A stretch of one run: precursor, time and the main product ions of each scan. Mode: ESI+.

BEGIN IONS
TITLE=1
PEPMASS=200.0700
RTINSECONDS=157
158.157 100
182.164 53
140.175 28
168.173 10
100.104 4
END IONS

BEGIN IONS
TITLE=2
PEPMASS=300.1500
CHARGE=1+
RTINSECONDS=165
283.240 100
282.109 37
254.190 16
268.160 13
226.141 7
218.057 7
255.156 7
241.073 5
212.270 5
265.263 5
237.214 5
225.146 4
187.166 4
256.115 4
END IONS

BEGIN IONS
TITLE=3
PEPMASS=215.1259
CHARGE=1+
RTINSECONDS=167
197.050 100
169.185 26
179.098 15
155.199 13
198.144 11
173.173 7
127.167 4
END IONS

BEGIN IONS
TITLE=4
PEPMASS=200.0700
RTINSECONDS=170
158.152 100
182.184 39
140.166 36
183.143 9
154.124 8
142.131 5
159.155 5
END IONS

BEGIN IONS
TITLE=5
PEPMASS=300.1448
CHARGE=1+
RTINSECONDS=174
283.137 100
282.207 57
255.071 8
240.134 8
264.215 7
237.224 7
253.856 7
242.156 7
169.085 6
265.232 6
168.165 5
281.252 5
256.166 5
249.267 5
241.119 5
203.233 4
END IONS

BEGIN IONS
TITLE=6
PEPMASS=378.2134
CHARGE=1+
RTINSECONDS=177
378.209 100
360.161 57
361.237 41
156.145 37
115.132 28
99.129 19
113.105 17
343.231 13
123.146 12
318.241 12
342.275 8
289.029 8
319.144 7
125.155 7
320.162 7
111.121 7
248.225 7
292.865 6
301.183 6
139.136 6
157.061 6
179.027 5
334.353 5
346.078 5
199.020 5
369.135 5
185.124 5
150.126 4
297.183 4
183.237 4
153.190 4
171.116 4
333.337 4
369.942 4
316.204 4
89.060 4
END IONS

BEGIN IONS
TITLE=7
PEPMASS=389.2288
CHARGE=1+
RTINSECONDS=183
372.207 100
371.184 92
329.212 18
354.223 13
333.284 13
343.248 12
345.175 12
353.216 9
331.051 9
301.235 8
215.049 5
287.062 5
231.193 5
291.088 5
316.895 5
151.147 5
214.124 5
241.070 5
311.114 5
315.223 5
344.096 4
173.198 4
332.064 4
297.236 4
END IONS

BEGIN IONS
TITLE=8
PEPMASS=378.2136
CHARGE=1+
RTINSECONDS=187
99.044 100
97.065 94
115.075 71
123.081 71
113.060 64
265.985 53
121.101 49
101.878 39
121.141 38
END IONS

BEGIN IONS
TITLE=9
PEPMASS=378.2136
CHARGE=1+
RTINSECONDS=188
360.232 100
361.159 74
343.227 47
97.107 29
99.050 27
318.328 22
115.137 19
157.097 17
155.188 14
123.056 13
320.052 13
142.159 12
337.255 11
111.150 11
248.314 11
191.095 11
334.763 10
315.189 10
290.324 10
207.141 9
273.231 9
171.156 8
119.137 7
332.342 7
165.126 7
275.321 7
101.138 7
322.197 7
113.126 6
314.316 6
153.169 5
109.111 5
333.193 5
336.337 5
359.180 5
329.319 5
END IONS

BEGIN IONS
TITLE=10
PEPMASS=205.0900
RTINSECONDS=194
187.206 100
163.145 62
149.065 62
145.120 33
159.166 26
147.100 24
161.017 24
188.154 18
97.120 9
119.113 8
162.120 6
164.997 5
133.000 4
END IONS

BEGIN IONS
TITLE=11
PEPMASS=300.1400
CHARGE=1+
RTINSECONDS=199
283.140 100
282.138 37
254.155 10
237.192 8
265.120 5
255.244 5
END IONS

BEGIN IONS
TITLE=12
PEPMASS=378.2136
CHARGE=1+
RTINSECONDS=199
99.044 100
97.065 83
101.059 66
141.091 53
360.106 52
113.060 45
360.217 42
287.002 37
153.902 34
181.174 32
END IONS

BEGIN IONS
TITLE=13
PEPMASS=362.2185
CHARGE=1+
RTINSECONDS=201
345.156 100
344.151 24
327.178 13
99.034 13
302.233 10
232.166 10
157.127 9
123.160 8
97.068 8
113.083 7
287.181 6
285.167 5
319.270 5
345.907 5
111.130 5
303.125 4
115.135 4
END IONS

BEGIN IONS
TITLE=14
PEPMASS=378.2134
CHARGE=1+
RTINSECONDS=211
360.224 100
361.178 57
318.113 30
343.338 30
99.129 25
113.139 20
115.151 15
157.056 13
320.195 12
342.316 11
337.679 11
97.127 10
139.091 10
155.113 10
315.307 9
231.116 9
135.057 8
141.125 8
337.052 7
265.134 7
219.280 7
332.179 6
333.239 6
290.261 6
327.332 6
111.115 6
109.088 6
254.299 5
192.096 5
341.698 5
322.165 4
318.881 4
93.091 4
271.095 4
119.129 4
220.089 4
END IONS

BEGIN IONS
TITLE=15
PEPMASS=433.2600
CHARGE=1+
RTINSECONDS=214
415.198 100
416.297 93
320.985 56
373.060 51
322.999 27
389.204 19
375.234 18
313.239 17
359.192 16
398.176 14
371.148 14
275.149 12
210.987 12
123.160 11
370.353 11
397.173 11
99.107 11
285.144 11
289.134 10
141.179 10
388.137 9
387.214 9
279.102 9
391.109 9
329.196 9
356.267 9
223.110 9
318.893 8
208.954 8
347.346 8
149.106 8
348.170 7
369.193 7
293.303 7
307.292 7
351.077 7
END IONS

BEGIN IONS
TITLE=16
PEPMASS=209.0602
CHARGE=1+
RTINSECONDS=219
191.078 100
167.078 27
149.075 26
151.200 16
163.115 12
181.132 11
192.235 11
152.199 9
135.137 9
113.059 8
123.139 7
153.151 5
139.134 5
END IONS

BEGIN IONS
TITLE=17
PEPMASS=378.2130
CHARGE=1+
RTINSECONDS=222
99.044 100
97.065 82
101.060 79
360.113 66
141.091 59
258.187 55
111.081 46
98.038 39
266.276 39
95.055 35
END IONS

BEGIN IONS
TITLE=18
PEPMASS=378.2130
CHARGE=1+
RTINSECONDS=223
360.273 100
361.235 94
99.061 33
156.989 27
318.106 27
343.180 26
123.116 20
113.112 20
115.060 20
334.188 19
248.191 18
141.087 15
290.252 12
315.146 12
345.139 11
273.225 11
142.087 10
321.155 10
320.010 9
183.182 9
180.913 9
263.986 9
303.253 9
124.129 9
293.250 9
301.181 8
137.158 8
216.008 8
337.149 8
342.162 8
195.197 8
276.289 7
153.034 7
164.098 7
291.040 6
83.087 6
END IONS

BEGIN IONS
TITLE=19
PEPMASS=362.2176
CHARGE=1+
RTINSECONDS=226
345.159 100
362.220 19
344.170 17
327.184 15
157.072 12
97.132 10
302.275 8
113.059 7
285.133 6
115.101 5
303.121 5
232.108 5
317.121 4
END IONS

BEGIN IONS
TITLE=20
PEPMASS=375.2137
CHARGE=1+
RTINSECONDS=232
357.209 100
358.192 49
319.153 25
315.078 21
317.181 12
287.060 11
333.343 11
263.255 8
169.151 7
247.125 7
331.108 7
291.024 7
297.312 7
245.191 6
301.070 6
339.358 6
277.165 6
213.140 6
313.265 5
251.141 5
290.112 5
237.134 5
329.166 5
288.173 4
347.258 4
END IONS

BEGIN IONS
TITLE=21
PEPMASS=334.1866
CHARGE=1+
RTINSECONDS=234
317.110 100
101.093 50
171.086 39
316.247 35
115.043 31
97.109 26
169.050 26
113.059 24
167.130 24
149.054 23
109.057 22
99.085 16
123.076 16
299.100 15
157.040 14
257.126 13
131.090 12
110.982 12
155.110 11
271.229 11
141.136 10
204.260 7
127.119 7
267.223 6
183.115 5
275.081 5
289.287 5
202.237 5
139.044 5
225.111 5
187.201 4
159.175 4
END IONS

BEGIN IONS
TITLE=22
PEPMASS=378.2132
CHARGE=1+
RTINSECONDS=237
360.220 100
361.137 64
157.101 27
97.078 26
115.155 22
111.148 18
123.145 18
343.281 18
113.068 17
99.109 16
318.221 14
294.935 12
334.117 12
336.994 11
248.166 10
369.222 10
315.210 9
141.153 8
290.186 8
142.134 8
307.995 8
265.142 6
352.178 6
194.109 6
152.028 6
231.146 6
185.182 5
301.203 5
311.309 5
237.272 5
304.233 5
336.189 4
155.161 4
243.182 4
171.027 4
END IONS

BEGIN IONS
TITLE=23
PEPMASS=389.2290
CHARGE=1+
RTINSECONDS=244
372.210 100
371.262 73
331.164 23
329.191 16
291.131 12
269.290 11
326.236 9
353.174 9
357.177 9
333.185 8
327.217 8
247.017 8
313.264 7
193.146 6
345.235 6
343.256 6
381.448 6
330.125 6
344.279 5
354.312 5
179.146 5
243.229 5
251.128 5
259.125 5
373.261 5
254.128 4
299.095 4
END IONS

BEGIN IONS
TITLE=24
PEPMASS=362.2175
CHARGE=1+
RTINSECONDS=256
345.107 100
191.243 24
344.071 19
327.144 18
99.094 12
157.065 12
113.124 10
97.120 8
115.070 5
111.058 5
303.121 5
285.166 4
171.156 4
153.167 4
109.124 4
305.091 4
299.206 4
319.106 4
END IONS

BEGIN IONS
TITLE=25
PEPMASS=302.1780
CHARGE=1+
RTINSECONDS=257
158.094 100
285.212 5
END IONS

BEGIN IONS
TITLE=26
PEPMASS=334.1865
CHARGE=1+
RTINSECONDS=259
317.141 100
171.076 46
101.037 43
97.034 42
316.238 39
169.095 29
113.027 28
115.130 26
111.047 25
167.134 23
109.044 19
122.986 17
299.214 16
149.098 14
141.108 13
99.066 13
157.126 13
257.228 12
267.220 10
125.094 9
187.123 8
139.110 7
229.064 7
271.105 7
298.170 6
276.198 6
173.043 6
131.062 6
241.231 5
274.223 5
287.179 5
185.090 5
204.163 4
183.128 4
143.141 4
END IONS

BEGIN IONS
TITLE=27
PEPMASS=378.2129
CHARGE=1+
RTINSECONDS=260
361.119 100
360.200 76
318.222 37
99.121 36
97.109 33
248.201 33
343.188 32
141.080 24
142.168 23
113.087 19
115.076 19
293.051 18
342.307 16
320.180 15
101.069 14
95.049 13
297.012 13
111.127 11
333.134 9
137.119 8
337.400 8
222.173 7
123.075 7
85.119 7
271.229 7
230.752 6
213.892 6
188.105 6
171.114 5
301.243 5
319.096 5
162.213 5
169.174 5
218.185 5
283.174 5
129.166 5
END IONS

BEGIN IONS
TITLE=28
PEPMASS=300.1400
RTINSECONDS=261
283.175 100
282.160 43
255.125 8
211.197 5
264.089 5
265.213 4
END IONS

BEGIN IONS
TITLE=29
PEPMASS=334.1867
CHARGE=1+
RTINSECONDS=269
317.207 100
97.082 41
171.096 39
101.090 30
113.113 28
316.258 28
169.172 27
299.189 22
149.046 19
109.020 19
141.178 19
167.149 19
123.124 17
157.080 17
99.101 15
111.138 15
204.190 12
257.139 11
271.097 10
241.254 10
130.913 10
183.119 9
155.164 8
267.163 7
289.339 6
274.236 6
127.150 6
291.077 5
189.103 4
137.152 4
275.069 4
124.972 4
END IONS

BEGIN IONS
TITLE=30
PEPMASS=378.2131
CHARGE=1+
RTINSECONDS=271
360.214 100
361.210 89
99.051 46
342.936 45
248.272 27
115.153 26
123.103 25
101.098 22
141.153 21
111.044 20
137.142 20
113.080 19
320.146 18
335.184 16
318.132 16
165.102 14
315.025 14
301.208 14
289.831 12
157.026 12
171.208 12
169.105 12
138.086 12
151.091 11
109.140 11
299.838 11
319.147 8
95.131 8
235.115 8
124.981 7
291.365 7
220.050 7
177.116 7
243.126 7
303.127 7
205.196 7
END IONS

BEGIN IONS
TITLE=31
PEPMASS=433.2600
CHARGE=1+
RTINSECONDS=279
415.185 100
416.210 83
321.074 44
373.167 37
345.170 29
275.234 27
389.107 27
397.140 27
322.940 20
141.135 19
398.217 19
375.167 19
387.429 15
127.066 14
319.128 14
123.064 12
285.209 12
335.208 11
243.104 11
227.110 11
211.063 11
281.287 10
109.151 10
209.052 10
289.094 10
361.222 10
391.173 10
293.198 9
295.169 9
342.901 8
99.106 8
377.121 8
253.162 7
149.065 7
162.908 7
165.185 7
END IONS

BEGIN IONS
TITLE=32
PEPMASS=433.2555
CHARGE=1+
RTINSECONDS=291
415.270 100
416.340 51
320.931 29
323.023 28
373.099 24
375.226 17
345.164 13
397.229 10
289.244 10
141.160 10
287.174 8
329.013 7
387.324 7
275.257 7
389.259 7
293.329 7
359.334 7
249.233 7
197.097 6
347.326 6
392.123 6
348.100 6
283.006 6
377.178 6
361.157 5
305.233 5
265.180 5
405.383 5
223.205 5
391.452 5
247.119 5
373.978 5
356.352 5
237.155 5
253.146 4
307.354 4
END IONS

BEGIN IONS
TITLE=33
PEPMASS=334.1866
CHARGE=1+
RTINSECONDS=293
317.143 100
97.071 42
101.081 38
316.149 31
171.144 28
113.058 28
115.049 26
99.125 21
149.068 20
157.161 20
169.211 19
167.109 16
257.136 15
299.141 14
123.016 13
204.224 11
141.111 11
125.074 10
111.126 9
155.122 8
274.182 8
267.275 7
131.127 7
275.230 7
139.116 7
271.162 6
289.232 5
129.170 5
142.988 5
187.070 4
246.285 4
END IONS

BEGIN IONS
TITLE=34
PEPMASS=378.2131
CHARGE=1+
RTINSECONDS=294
360.209 100
361.211 75
97.095 38
343.210 34
99.066 27
157.145 25
248.242 24
115.091 18
141.102 18
123.146 16
318.227 16
113.106 15
131.070 15
337.173 14
342.356 13
193.116 12
293.166 11
85.110 10
121.124 10
133.163 9
142.100 9
321.136 8
334.069 8
319.369 8
275.944 8
150.940 7
332.341 7
291.225 7
125.144 7
355.227 6
213.238 6
333.186 6
83.032 6
363.180 6
320.161 6
207.171 6
END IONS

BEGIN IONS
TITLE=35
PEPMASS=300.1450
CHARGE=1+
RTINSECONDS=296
283.074 100
282.074 49
254.152 12
241.161 11
226.118 9
242.233 9
240.171 8
255.205 7
237.195 5
272.171 5
200.226 5
258.213 5
207.205 4
168.166 4
264.257 4
225.073 4
END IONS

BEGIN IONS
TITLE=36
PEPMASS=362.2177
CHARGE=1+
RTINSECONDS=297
345.108 100
344.030 21
327.066 14
99.040 12
113.137 12
157.037 10
97.132 10
123.151 10
115.126 8
101.029 7
95.103 6
281.058 5
141.038 5
303.284 4
END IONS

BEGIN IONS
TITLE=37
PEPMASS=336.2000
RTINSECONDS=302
319.131 100
318.212 79
336.203 60
301.204 25
101.113 23
123.099 22
300.244 21
97.043 20
115.153 14
285.150 14
113.094 14
164.134 12
276.122 11
169.147 10
99.087 10
250.951 10
173.225 9
294.181 9
195.130 9
139.121 8
261.171 8
131.058 8
262.294 7
279.171 7
95.109 7
292.218 6
111.145 6
231.205 6
141.170 6
204.147 5
185.182 5
218.221 5
155.056 5
168.183 5
240.227 5
272.291 4
END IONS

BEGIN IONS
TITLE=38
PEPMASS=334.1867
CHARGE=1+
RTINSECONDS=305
317.130 100
101.101 43
97.052 38
316.235 32
171.099 31
113.111 29
167.073 26
115.103 24
169.124 22
99.070 21
299.155 17
149.090 17
123.110 17
111.086 13
157.152 13
257.183 10
139.126 8
131.043 7
271.223 7
267.224 7
243.130 7
125.150 7
155.081 6
129.057 6
127.128 5
165.210 5
81.107 5
259.082 5
181.145 5
204.257 5
187.082 5
290.270 4
189.172 4
274.229 4
275.168 4
END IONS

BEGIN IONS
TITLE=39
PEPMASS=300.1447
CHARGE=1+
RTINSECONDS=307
300.144 100
283.143 24
282.239 8
265.244 3
264.156 1
237.190 1
200.096 1
END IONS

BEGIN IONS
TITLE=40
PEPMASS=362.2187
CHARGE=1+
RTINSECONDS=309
345.118 100
344.280 27
327.095 15
99.056 11
101.057 10
113.064 10
157.084 8
303.112 7
260.262 7
111.103 7
299.015 6
302.082 6
123.032 6
304.251 5
115.018 4
319.198 4
317.189 4
END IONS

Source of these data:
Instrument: LTQ Velos ETD
Study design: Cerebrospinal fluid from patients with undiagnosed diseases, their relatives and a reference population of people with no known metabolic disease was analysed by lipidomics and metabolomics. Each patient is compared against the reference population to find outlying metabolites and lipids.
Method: LC-MS/MS lipidomics, positive mode
Run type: blank
Study: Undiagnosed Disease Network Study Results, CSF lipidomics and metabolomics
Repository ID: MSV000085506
